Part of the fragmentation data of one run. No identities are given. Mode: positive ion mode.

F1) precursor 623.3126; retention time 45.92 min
#	M/Z	I(rel)
1	249.200	3
2	267.198	59
3	322.018	44
4	563.507	4
5	565.629	4
6	567.321	8
7	604.912	11
8	605.675	24
9	606.331	100
10	615.376	4

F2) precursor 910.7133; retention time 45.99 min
#	M/Z	I(rel)
1	282.926	29
2	369.363	39
3	474.186	53
4	545.675	23
5	627.634	20
6	648.814	40
7	649.552	25
8	650.693	100
9	651.663	53
10	668.819	19
11	692.214	79
12	699.442	23
13	700.719	33
14	701.842	25
15	711.619	20
16	748.730	34
17	791.525	31
18	792.737	24
19	806.715	50
20	825.585	50
21	826.761	22
22	837.476	32
23	850.714	42
24	851.798	29
25	854.461	22
26	875.558	23
27	892.723	70
28	893.533	23

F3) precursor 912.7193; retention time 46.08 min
#	M/Z	I(rel)
1	222.017	5
2	255.122	12
3	339.328	9
4	369.381	12
5	370.386	7
6	538.421	8
7	556.315	5
8	563.665	6
9	613.573	5
10	630.634	5
11	632.104	8
12	650.334	6
13	651.717	14
14	652.628	100
15	724.686	10
16	792.675	16
17	793.523	6
18	810.380	4
19	825.729	7
20	827.620	6
21	852.807	9
22	855.629	10
23	868.003	6
24	871.177	7
25	874.161	15
26	876.555	9
27	894.934	9
28	895.820	10

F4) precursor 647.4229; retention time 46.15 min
#	M/Z	I(rel)
1	479.235	6
2	535.298	56
3	591.361	100
4	647.423	84

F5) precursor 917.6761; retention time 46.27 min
#	M/Z	I(rel)
1	469.395	59
2	470.386	100
3	471.393	55

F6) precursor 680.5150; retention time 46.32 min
#	M/Z	I(rel)
1	184.074	100
2	185.077	28
3	186.078	13

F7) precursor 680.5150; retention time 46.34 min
#	M/Z	I(rel)
1	184.020	100
2	185.019	34
3	186.034	14
4	341.423	15

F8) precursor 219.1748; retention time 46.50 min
#	M/Z	I(rel)
1	95.087	39
2	109.067	32
3	121.135	51
4	123.087	15
5	127.002	18
6	135.023	29
7	144.955	40
8	149.128	41
9	159.185	33
10	161.124	5
11	163.170	58
12	175.194	26
13	177.094	39
14	178.978	7
15	191.138	14
16	192.077	11
17	201.184	100
18	202.253	16

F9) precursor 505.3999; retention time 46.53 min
#	M/Z	I(rel)
1	109.069	15
2	123.098	8
3	171.093	7
4	186.088	12
5	199.133	4
6	201.246	17
7	205.128	8
8	209.141	3
9	255.212	12
10	279.265	5
11	283.006	4
12	321.307	5
13	347.104	6
14	361.342	6
15	375.182	9
16	389.381	7
17	405.333	3
18	417.277	15
19	417.912	16
20	443.029	6
21	449.334	3
22	461.117	7
23	469.536	15
24	487.524	100
25	488.547	13
26	489.183	15
27	497.020	58

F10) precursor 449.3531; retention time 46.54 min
#	M/Z	I(rel)
1	85.054	27
2	86.051	12
3	99.041	19
4	100.046	10
5	141.016	69
6	142.028	58
7	143.054	16
8	148.982	6
9	150.000	5
10	289.009	38
11	290.107	100
12	291.129	96
13	307.183	6
14	308.142	17
15	309.167	22
16	431.424	8

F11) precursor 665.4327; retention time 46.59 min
#	M/Z	I(rel)
1	146.982	4
2	217.017	3
3	439.208	6
4	441.190	4
5	468.790	3
6	479.235	15
7	497.244	34
8	535.298	49
9	541.479	36
10	553.307	20
11	591.360	73
12	647.423	100

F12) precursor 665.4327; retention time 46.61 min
#	M/Z	I(rel)
1	541.613	4
2	591.501	11
3	609.438	36
4	647.557	100

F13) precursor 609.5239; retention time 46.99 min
#	M/Z	I(rel)
1	141.155	5
2	145.026	5
3	151.109	7
4	155.056	14
5	157.059	5
6	165.145	5
7	169.133	10
8	179.114	5
9	184.122	7
10	199.164	6
11	215.244	5
12	221.117	5
13	225.185	16
14	239.144	6
15	257.305	5
16	263.316	12
17	281.218	62
18	293.231	6
19	349.364	6
20	355.136	100
21	369.373	6
22	371.131	7
23	549.554	19
24	551.563	10
25	553.461	14
26	577.371	15
27	591.686	45
28	592.642	31

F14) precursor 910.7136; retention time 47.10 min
#	M/Z	I(rel)
1	283.080	36
2	284.002	14
3	285.092	15
4	309.232	7
5	430.455	10
6	603.408	7
7	604.399	7
8	627.524	6
9	628.708	12
10	629.721	7
11	648.612	20
12	649.535	27
13	650.563	100
14	651.603	29
15	669.766	9
16	711.738	11
17	712.491	10
18	726.601	18
19	751.485	7
20	770.502	6
21	791.757	6
22	793.569	13
23	794.257	13
24	798.764	12
25	827.125	6
26	850.589	8
27	892.663	14
28	893.708	13

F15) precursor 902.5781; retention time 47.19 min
#	M/Z	I(rel)
1	140.844	45
2	141.923	47
3	184.074	100
4	255.997	64
5	296.332	46
6	325.296	49
7	395.015	52
8	459.896	55
9	471.755	41
10	530.724	43
11	598.015	55
12	659.283	48
13	777.745	48

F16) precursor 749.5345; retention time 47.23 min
#	M/Z	I(rel)
1	127.870	4
2	131.086	6
3	147.084	5
4	184.074	100
5	185.077	16
6	201.165	9
7	268.953	5
8	292.303	5
9	334.282	5
10	346.233	5
11	359.260	11
12	360.259	8
13	388.293	9
14	391.281	6
15	405.412	5
16	551.249	5

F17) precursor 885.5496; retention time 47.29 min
#	M/Z	I(rel)
1	90.061	13
2	106.974	13
3	110.067	12
4	145.100	12
5	151.908	13
6	160.980	14
7	184.075	34
8	187.146	14
9	243.210	15
10	267.211	41
11	283.020	88
12	284.024	32
13	285.222	68
14	341.248	91
15	341.306	100
16	420.861	12
17	568.536	13
18	603.530	29
19	617.458	32
20	625.517	45
21	741.444	17
22	832.217	11

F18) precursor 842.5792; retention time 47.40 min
#	M/Z	I(rel)
1	184.100	6
2	248.858	3
3	306.125	3
4	463.214	7
5	464.315	4
6	503.298	5
7	545.352	3
8	546.321	5
9	577.392	3
10	578.363	9
11	657.715	22
12	701.705	6
13	709.375	3
14	726.610	4
15	741.612	29
16	767.402	19
17	768.537	100
18	780.825	3
19	783.558	8
20	784.625	4
21	824.633	10
22	825.572	4

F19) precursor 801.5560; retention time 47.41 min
#	M/Z	I(rel)
1	146.982	10
2	184.074	41
3	219.175	100
4	618.456	16

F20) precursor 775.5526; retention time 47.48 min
#	M/Z	I(rel)
1	183.998	14
2	339.262	100
3	392.322	5
4	419.263	3
5	576.009	4
6	576.651	16
7	603.655	7
8	634.534	6
9	677.769	3
10	716.606	4
11	717.561	5
12	730.648	3
13	739.576	4
14	757.610	25
15	758.733	4

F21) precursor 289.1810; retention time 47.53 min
#	M/Z	I(rel)
1	95.019	26
2	99.014	6
3	104.978	15
4	106.135	64
5	123.166	18
6	137.082	5
7	137.913	9
8	161.188	29
9	167.187	9
10	171.122	4
11	177.170	11
12	184.996	11
13	189.026	10
14	205.200	30
15	208.074	9
16	215.175	14
17	217.112	5
18	219.241	22
19	222.068	9
20	227.165	10
21	228.218	30
22	229.132	11
23	231.206	12
24	232.257	10
25	257.244	14
26	266.150	9
27	271.258	100
28	272.278	4

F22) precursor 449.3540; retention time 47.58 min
#	M/Z	I(rel)
1	109.102	1
2	123.116	1
3	149.024	15
4	150.027	12
5	151.029	4
6	151.077	1
7	210.228	1
8	337.235	2
9	437.439	1
10	449.361	100

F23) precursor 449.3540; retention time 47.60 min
#	M/Z	I(rel)
1	85.061	26
2	99.079	20
3	100.056	12
4	141.058	67
5	142.086	58
6	143.094	11
7	148.945	20
8	149.941	16
9	151.062	8
10	167.082	6
11	167.995	4
12	289.132	43
13	290.173	94
14	291.154	100
15	307.180	8
16	308.223	26
17	309.228	32
18	337.299	4
19	391.443	4
20	431.426	20

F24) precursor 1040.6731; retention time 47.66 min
#	M/Z	I(rel)
1	252.234	5
2	536.669	42
3	554.736	9
4	572.740	7
5	657.716	3
6	698.736	5
7	716.808	3
8	739.864	5
9	787.131	5
10	860.762	15
11	878.755	13
12	1022.850	100
13	1023.844	3

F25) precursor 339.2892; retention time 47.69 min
#	M/Z	I(rel)
1	79.040	3
2	81.004	17
3	83.031	10
4	92.979	7
5	95.033	22
6	97.079	12
7	107.069	7
8	109.024	16
9	111.023	9
10	121.009	22
11	123.008	10
12	125.000	7
13	135.028	22
14	136.985	5
15	138.998	4
16	149.038	18
17	151.057	8
18	153.051	7
19	163.082	14
20	165.084	7
21	167.177	5
22	177.152	7
23	191.133	6
24	195.182	4
25	205.201	4
26	247.195	53
27	265.216	100
28	321.314	8

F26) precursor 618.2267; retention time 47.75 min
#	M/Z	I(rel)
1	157.082	6
2	194.946	8
3	254.246	8
4	335.400	10
5	349.395	7
6	370.410	6
7	459.513	5
8	476.315	8
9	477.317	30
10	487.519	9
11	519.483	8
12	524.742	7
13	553.526	8
14	555.519	9
15	558.383	5
16	559.688	14
17	560.851	8
18	573.547	9
19	574.476	8
20	576.593	12
21	581.703	10
22	583.359	8
23	585.680	8
24	590.679	9
25	599.565	81
26	600.622	100
27	601.482	34
28	603.253	5

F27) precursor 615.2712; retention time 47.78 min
#	M/Z	I(rel)
1	239.209	28
2	240.238	11
3	241.202	10
4	327.321	32
5	328.327	42
6	329.348	4
7	340.066	4
8	341.000	7
9	342.030	13
10	596.944	6
11	598.203	100

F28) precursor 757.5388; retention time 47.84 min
#	M/Z	I(rel)
1	94.095	5
2	95.086	9
3	137.821	6
4	155.011	67
5	184.074	93
6	185.077	20
7	186.078	10
8	247.243	15
9	262.307	6
10	265.254	20
11	280.000	8
12	300.131	7
13	332.252	7
14	339.290	100
15	339.920	8
16	341.015	9
17	469.165	7
18	492.083	6
19	508.003	8
20	674.224	7

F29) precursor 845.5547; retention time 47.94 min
#	M/Z	I(rel)
1	96.933	5
2	184.073	30
3	192.127	7
4	264.271	9
5	269.225	16
6	271.776	6
7	287.236	13
8	312.942	7
9	341.307	20
10	407.250	9
11	444.514	6
12	461.263	21
13	487.224	13
14	505.234	100
15	585.524	7
16	625.390	7
17	769.853	6

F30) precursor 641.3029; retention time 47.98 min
#	M/Z	I(rel)
1	185.031	5
2	195.048	10
3	224.085	5
4	235.143	7
5	249.260	8
6	250.238	6
7	255.239	7
8	262.197	8
9	353.356	9
10	461.478	8
11	469.517	15
12	509.847	8
13	516.672	14
14	517.581	13
15	521.763	5
16	529.525	5
17	557.615	10
18	578.609	11
19	581.581	18
20	582.430	12
21	583.650	6
22	585.462	100
23	588.848	5
24	597.340	6
25	622.611	12
26	623.612	66
27	624.622	48
28	633.014	20

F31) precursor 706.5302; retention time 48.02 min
#	M/Z	I(rel)
1	183.966	100
2	184.967	26
3	185.981	11
4	688.530	7

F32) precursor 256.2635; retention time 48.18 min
#	M/Z	I(rel)
1	88.074	9
2	89.018	5
3	95.078	12
4	98.934	5
5	111.061	5
6	116.127	8
7	134.104	9
8	136.960	4
9	142.087	5
10	164.171	17
11	171.096	10
12	172.122	7
13	180.103	19
14	181.115	19
15	185.053	4
16	191.109	5
17	195.166	7
18	198.217	4
19	199.230	6
20	200.199	11
21	210.233	13
22	214.155	8
23	215.181	12
24	220.163	4
25	221.184	36
26	229.182	7
27	238.211	58
28	239.168	100

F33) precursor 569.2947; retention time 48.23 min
#	M/Z	I(rel)
1	345.045	11
2	401.108	56
3	457.170	100

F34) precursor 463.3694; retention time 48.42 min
#	M/Z	I(rel)
1	85.039	43
2	86.112	18
3	99.058	38
4	100.114	31
5	141.072	74
6	142.073	45
7	155.078	48
8	156.076	40
9	157.148	13
10	165.012	17
11	182.899	14
12	211.103	25
13	289.067	40
14	290.147	76
15	291.122	72
16	295.043	20
17	303.204	29
18	304.126	80
19	305.179	90
20	307.181	12
21	308.148	32
22	309.173	41
23	322.180	25
24	323.237	33
25	333.165	14
26	351.127	100
27	445.435	91
28	446.346	38

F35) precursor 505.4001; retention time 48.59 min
#	M/Z	I(rel)
1	121.164	3
2	123.050	7
3	211.099	3
4	251.202	5
5	279.220	4
6	283.331	3
7	291.222	3
8	338.326	4
9	347.264	5
10	366.204	6
11	389.338	3
12	393.229	7
13	394.398	4
14	402.268	4
15	429.494	3
16	445.380	13
17	447.462	7
18	448.238	17
19	449.306	39
20	459.453	12
21	463.468	4
22	468.369	3
23	469.455	12
24	475.666	5
25	487.413	100
26	488.497	22
27	490.029	4
28	496.957	17

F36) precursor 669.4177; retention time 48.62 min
#	M/Z	I(rel)
1	273.180	8
2	283.290	24
3	295.304	19
4	307.263	10
5	339.991	12
6	350.350	7
7	457.515	9
8	475.833	7
9	482.536	7
10	500.451	7
11	531.550	10
12	534.437	9
13	545.508	14
14	553.984	7
15	560.593	7
16	570.377	9
17	571.667	9
18	578.508	7
19	595.229	9
20	608.837	13
21	611.539	100
22	624.523	15
23	625.726	21
24	634.742	7
25	642.856	9
26	650.884	59
27	651.612	62
28	652.509	16

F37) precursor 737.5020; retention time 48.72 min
#	M/Z	I(rel)
1	184.059	100
2	185.117	20
3	186.095	22
4	227.246	9
5	368.366	8
6	379.373	12
7	405.447	8
8	475.416	9
9	480.519	6
10	481.477	7
11	550.564	6
12	552.740	34
13	596.605	75
14	623.473	12
15	626.892	7
16	637.532	8
17	639.633	45
18	649.564	7
19	663.600	15
20	667.282	12
21	674.273	10
22	677.734	21
23	678.555	23
24	701.698	13
25	702.646	10
26	719.101	18
27	719.711	34
28	720.645	9

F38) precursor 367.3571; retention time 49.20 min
#	M/Z	I(rel)
1	95.085	34
2	97.101	18
3	103.075	6
4	109.101	22
5	111.117	11
6	117.091	3
7	121.101	5
8	123.117	16
9	125.096	4
10	135.117	6
11	137.133	9
12	139.112	6
13	149.133	5
14	151.148	3
15	153.128	5
16	163.149	4
17	167.143	3
18	177.164	3
19	277.290	4
20	284.331	5
21	295.300	9
22	313.311	100
23	367.352	57

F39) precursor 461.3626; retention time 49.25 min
#	M/Z	I(rel)
1	83.115	4
2	85.068	30
3	99.047	34
4	113.122	8
5	141.055	69
6	148.942	8
7	155.063	69
8	289.103	93
9	303.146	100
10	307.158	29
11	321.188	22

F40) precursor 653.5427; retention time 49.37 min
#	M/Z	I(rel)
1	141.044	14
2	142.970	21
3	144.997	13
4	161.117	19
5	169.055	15
6	171.121	28
7	173.119	21
8	174.173	16
9	185.141	21
10	201.168	25
11	213.171	20
12	215.241	17
13	241.163	16
14	254.186	22
15	265.276	14
16	268.268	15
17	293.282	21
18	294.345	13
19	312.330	15
20	339.407	18
21	341.276	65
22	342.354	100
23	343.326	60
24	369.287	30
25	371.445	37
26	597.347	42
27	635.651	38
28	636.605	16

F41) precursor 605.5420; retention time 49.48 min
#	M/Z	I(rel)
1	135.037	11
2	136.069	8
3	163.037	6
4	165.143	5
5	166.159	7
6	177.231	5
7	187.066	6
8	192.207	4
9	224.211	4
10	247.248	12
11	248.292	15
12	249.174	20
13	265.208	68
14	266.183	100
15	267.215	53
16	291.285	7
17	322.363	20
18	324.376	4
19	348.279	10
20	530.672	6
21	531.521	29
22	543.603	5
23	545.525	13
24	547.497	6
25	549.634	14
26	586.495	5
27	587.562	39
28	588.547	13

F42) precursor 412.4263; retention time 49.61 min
#	M/Z	I(rel)
1	301.267	11
2	352.349	5
3	394.477	100
4	395.459	17

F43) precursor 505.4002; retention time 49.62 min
#	M/Z	I(rel)
1	97.888	84
2	268.726	86
3	313.336	93
4	326.323	79
5	444.414	100
6	453.221	96

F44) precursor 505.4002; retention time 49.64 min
#	M/Z	I(rel)
1	191.167	3
2	283.154	4
3	350.715	4
4	385.042	3
5	391.089	4
6	425.516	3
7	429.521	3
8	433.695	4
9	445.469	14
10	447.521	13
11	449.447	8
12	451.440	4
13	459.506	4
14	469.555	7
15	487.516	100
16	488.581	35
17	497.291	21

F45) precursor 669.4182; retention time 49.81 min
#	M/Z	I(rel)
1	184.159	4
2	187.057	6
3	250.315	16
4	251.240	18
5	265.260	3
6	283.319	4
7	373.358	4
8	390.445	4
9	396.246	4
10	477.762	4
11	488.589	26
12	489.540	20
13	491.717	7
14	506.654	8
15	507.651	13
16	535.602	5
17	555.205	5
18	575.678	7
19	582.847	3
20	593.708	4
21	606.464	7
22	609.531	16
23	611.469	100
24	624.632	8
25	625.597	4
26	650.736	12
27	651.688	32
28	652.421	7

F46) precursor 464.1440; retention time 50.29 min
#	M/Z	I(rel)
1	144.063	4
2	149.045	25
3	151.042	8
4	210.117	4
5	227.038	5
6	267.003	4
7	315.289	5
8	341.018	21
9	342.019	16
10	343.016	100
11	359.027	14
12	360.025	9
13	361.026	83
14	402.675	4
15	431.091	20

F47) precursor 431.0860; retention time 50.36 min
#	M/Z	I(rel)
1	341.048	15
2	342.050	16
3	343.026	100
4	344.044	3
5	359.104	4
6	361.010	15

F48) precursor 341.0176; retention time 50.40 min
#	M/Z	I(rel)
1	95.086	1
2	285.279	1
3	324.987	11
4	326.967	1
5	341.018	100

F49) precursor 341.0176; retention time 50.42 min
#	M/Z	I(rel)
1	95.101	5
2	97.069	4
3	109.041	5
4	111.114	5
5	123.105	6
6	249.291	5
7	267.188	7
8	285.206	13
9	323.286	7
10	324.979	100
11	325.970	32
12	327.088	5

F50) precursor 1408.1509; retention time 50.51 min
#	M/Z	I(rel)
1	686.693	3
2	703.750	85
3	704.652	100
4	705.607	19
5	717.724	3
6	718.690	4
7	886.782	52
8	887.718	72
9	888.677	17

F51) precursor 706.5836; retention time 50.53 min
#	M/Z	I(rel)
1	184.074	100
2	185.077	29
3	186.078	23

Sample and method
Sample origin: Homo sapiens
MS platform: LTQ Orbitrap Velos
Material: Calu-3 2B4 cells
Method: lipidomics, positive mode
Treatment: mock infection
Time: 12 hours
Study: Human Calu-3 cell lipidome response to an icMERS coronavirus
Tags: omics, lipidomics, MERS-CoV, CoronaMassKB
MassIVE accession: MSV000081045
